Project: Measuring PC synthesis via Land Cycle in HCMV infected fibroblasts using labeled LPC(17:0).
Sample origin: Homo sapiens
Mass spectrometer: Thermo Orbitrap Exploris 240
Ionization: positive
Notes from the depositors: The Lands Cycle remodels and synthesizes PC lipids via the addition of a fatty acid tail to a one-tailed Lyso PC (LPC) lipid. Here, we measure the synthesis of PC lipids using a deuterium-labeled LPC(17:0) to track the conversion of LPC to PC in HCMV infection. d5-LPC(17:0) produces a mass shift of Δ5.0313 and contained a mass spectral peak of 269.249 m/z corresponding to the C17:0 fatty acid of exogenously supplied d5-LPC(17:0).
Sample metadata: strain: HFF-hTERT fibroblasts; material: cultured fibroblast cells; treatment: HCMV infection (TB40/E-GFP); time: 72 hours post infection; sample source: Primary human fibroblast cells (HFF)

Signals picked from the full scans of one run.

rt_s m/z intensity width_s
520 643.527 9.1e5 8
520 686.572 2.1e5 4
520 680.619 1.6e5 8
520 541.519 1.3e5 4
520 896.650 1.1e5 4
520 650.645 1.0e5 4
521 722.666 1.2e6 7
521 878.688 2.4e5 4
521 523.508 1.7e5 4
521 782.650 1.7e5 9
521 318.305 1.4e5 4
521 856.705 1.3e5 3
521 563.501 1.2e5 4
521 642.639 1.0e5 3
521 691.528 9.7e4 3
521 605.587 8.6e5 4
521 689.682 6.2e5 4
521 610.543 5.5e5 4
521 570.550 5.5e5 4
521 643.604 5.1e5 8
521 642.602 4.6e5 4
521 708.650 2.3e5 8
521 656.619 1.9e5 4
521 608.566 1.0e5 8
521 1417.203 9.9e4 3
521 675.666 9.8e4 3
521 818.602 8.3e4 8
522 327.289 1.0e6 4
522 313.274 8.5e5 4
522 520.509 8.3e5 4
522 698.255 6.8e5 5
522 603.535 6.4e5 7
522 735.734 6.1e5 4
522 670.634 6.0e5 4
522 728.657 4.1e5 4
522 692.655 2.6e5 4
522 583.529 2.3e5 4
522 742.673 2.3e5 4
522 621.485 2.2e5 4
522 1188.034 2.0e5 4
522 644.563 1.9e5 4
522 649.519 1.8e5 4
522 761.731 1.7e5 4
522 660.612 1.4e5 6
522 673.499 1.4e5 4
522 721.718 1.2e5 6
522 892.679 1.1e5 14
522 770.705 8.6e4 3
523 694.719 7.3e5 4
523 860.697 6.9e5 5
523 838.714 6.5e5 4
523 656.597 6.4e5 5
523 730.613 5.5e5 4
523 680.703 2.7e5 4
523 652.672 8.2e4 3
523 662.572 5.9e5 5
523 732.648 1.4e5 6
523 772.665 8.5e4 4
524 788.652 4.6e5 13
524 746.666 3.6e5 4
524 667.527 3.1e5 6
524 820.703 1.1e5 3
524 716.640 8.3e4 3
524 825.683 3.5e5 7
524 785.625 2.1e5 8
524 592.463 1.2e5 68
524 880.678 9.9e4 12
525 892.760 8.4e4 4
526 662.644 1.2e5 4
526 813.684 8.1e5 14
526 868.679 3.7e5 16
526 589.517 2.8e5 9
526 790.658 1.3e5 15
526 806.604 1.1e5 9
526 672.628 1.0e5 4
526 592.603 1.0e5 4
526 899.652 9.6e4 8
526 973.657 8.3e4 9
527 830.665 4.2e5 13
527 905.670 3.2e5 10
527 851.699 2.9e5 11
527 734.666 2.9e5 4
527 549.524 2.8e5 8
527 567.535 2.4e5 8
527 668.655 1.9e5 9
527 655.604 1.2e5 3
527 1002.780 1.1e5 4
527 548.504 1.1e5 4
528 596.566 7.3e5 5
528 339.289 5.2e5 5
528 650.572 4.9e5 4
528 754.672 3.2e5 4
528 332.321 3.0e5 4
528 344.321 2.9e5 4
528 655.527 2.6e5 4
528 701.681 2.3e5 5
528 759.705 1.7e5 4
528 609.545 1.7e5 6
528 675.534 1.4e5 5
528 768.689 1.3e5 4
528 550.353 1.0e5 30
528 895.641 9.9e4 8
528 652.533 9.6e4 4
528 630.597 9.3e4 5
528 1240.066 9.2e4 3
528 680.565 8.7e4 3
528 610.613 6.0e5 4
528 668.619 3.0e5 5
528 706.613 2.0e5 4
528 863.696 2.0e5 8
528 673.651 1.4e5 4
528 688.588 1.4e5 5
528 522.524 9.7e4 4
528 675.609 8.4e4 3
528 711.731 8.0e4 4
529 814.714 1.2e6 4
529 696.650 4.8e5 5
529 642.617 1.9e5 4
529 647.501 1.9e5 5
529 915.833 1.8e5 4
529 654.640 1.5e5 6
529 699.515 8.0e4 5
529 660.631 2.5e5 4
529 652.661 9.9e4 5
529 922.660 8.5e4 11
530 781.575 1.1e5 19
530 761.750 8.9e4 4
531 618.618 2.7e5 4
531 824.614 1.0e5 6
531 669.658 9.1e4 8
531 636.629 1.2e6 4
531 721.596 9.6e5 4
531 800.734 5.7e5 4
531 681.602 3.6e5 4
531 862.714 2.2e5 9
531 786.718 1.2e5 3
531 648.610 1.1e5 3
531 324.363 1.1e5 3
531 840.730 9.8e4 4
532 723.734 9.4e5 4
532 716.640 7.3e5 4
532 658.610 2.6e5 4
532 737.748 2.4e5 6
532 749.729 2.4e5 3
532 794.604 1.5e5 6
532 641.550 8.7e4 3
533 808.703 3.2e5 4
533 709.718 1.8e5 5
533 850.631 1.4e5 5
533 586.592 1.0e5 4
533 662.574 9.1e4 6
533 892.704 8.4e4 4
533 772.621 3.9e5 9
533 828.649 3.5e5 7
533 927.834 2.3e5 4
533 777.655 1.1e5 14
533 715.509 8.4e4 4
533 626.234 8.3e4 56
534 453.394 9.7e5 6
534 684.614 7.7e5 6
534 577.517 4.1e5 5
534 856.679 3.9e5 13
534 663.495 1.9e5 4
534 669.577 1.6e5 4
534 724.645 1.1e5 3
534 916.681 8.0e4 4
534 481.425 6.9e5 5
534 537.524 5.7e5 4
534 555.535 4.5e5 4
534 656.655 2.8e5 4
534 737.686 1.8e5 6
534 894.694 1.5e5 13
534 654.596 1.1e5 8
534 706.671 1.0e5 4
535 624.559 5.4e5 4
535 332.321 3.8e5 4
535 1295.145 1.9e5 3
535 625.540 1.4e5 4
535 721.718 1.3e5 6
535 692.638 1.2e5 3
535 277.180 8.3e4 21
536 619.603 9.5e5 5
536 735.734 7.7e5 5
536 584.566 5.3e5 6
536 703.697 5.3e5 5
536 696.608 3.5e5 4
536 1318.233 2.3e5 3
536 736.682 2.3e5 8
536 657.543 2.1e5 9
536 774.749 1.8e5 4
536 761.730 1.6e5 5
536 693.669 1.5e5 4
536 738.598 1.5e5 6
536 874.712 1.5e5 4
536 1296.252 1.4e5 2
536 350.378 1.1e5 4
536 647.560 1.0e5 5
536 586.452 9.3e4 43
536 741.713 8.3e4 8
536 775.746 8.7e5 5
